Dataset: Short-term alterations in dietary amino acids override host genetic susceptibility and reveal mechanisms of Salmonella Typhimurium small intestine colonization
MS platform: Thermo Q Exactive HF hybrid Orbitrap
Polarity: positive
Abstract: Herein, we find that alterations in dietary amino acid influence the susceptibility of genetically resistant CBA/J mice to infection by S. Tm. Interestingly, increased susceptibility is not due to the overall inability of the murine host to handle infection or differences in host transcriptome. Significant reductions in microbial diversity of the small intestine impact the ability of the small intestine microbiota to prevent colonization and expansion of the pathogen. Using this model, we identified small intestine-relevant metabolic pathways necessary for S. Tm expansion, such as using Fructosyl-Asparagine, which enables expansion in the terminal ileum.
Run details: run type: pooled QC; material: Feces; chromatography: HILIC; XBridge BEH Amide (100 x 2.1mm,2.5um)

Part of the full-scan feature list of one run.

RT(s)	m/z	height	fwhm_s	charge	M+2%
479	280.0920	2.3e6	5	1	-
480	356.1814	9.4e5	5	1	-
480	543.2424	8.8e5	6	-	-
480	733.9049	4.5e5	4	1	-
481	87.0557	1.4e6	2	-	-
481	258.1165	7.5e5	5	-	-
481	189.0870	4.9e5	5	-	-
481	184.1081	4.2e5	4	-	-
481	294.1812	3.2e6	5	1	-
481	154.1339	3.0e6	5	-	-
481	564.2133	4.2e5	6	-	-
482	199.1271	2.7e6	5	1	-
482	116.0341	9.4e5	6	-	-
482	87.0557	1.4e6	3	-	-
482	490.1916	5.1e5	14	-	-
482	155.0427	9.2e5	4	-	-
482	357.2494	9.1e5	29	-	-
482	359.2399	1.0e6	8	1	-
482	320.1451	6.0e5	5	-	-
482	515.3552	5.8e5	6	-	-
482	859.4120	4.5e5	6	2	-
483	322.1872	2.8e6	4	1	-
483	148.0604	2.7e6	6	-	-
484	361.1721	1.6e6	6	1	-
484	177.0870	2.2e6	2	-	-
484	359.2650	1.8e6	7	1	-
484	345.2243	6.8e5	5	1	-
485	182.0925	2.4e6	6	1	-
486	231.1452	1.2e6	6	1	-
486	411.2348	1.0e6	5	1	-
486	340.1978	8.1e5	6	1	-
486	83.0609	7.8e5	6	-	-
487	269.1607	2.0e6	5	1	-
487	113.0901	1.7e6	6	-	-
487	398.7414	1.1e6	6	-	-
487	795.4718	1.2e6	6	1	10
487	304.1502	8.0e5	6	-	-
487	398.2397	2.5e6	6	1	-
488	204.0980	2.3e6	5	-	-
488	226.0798	5.9e5	4	1	-
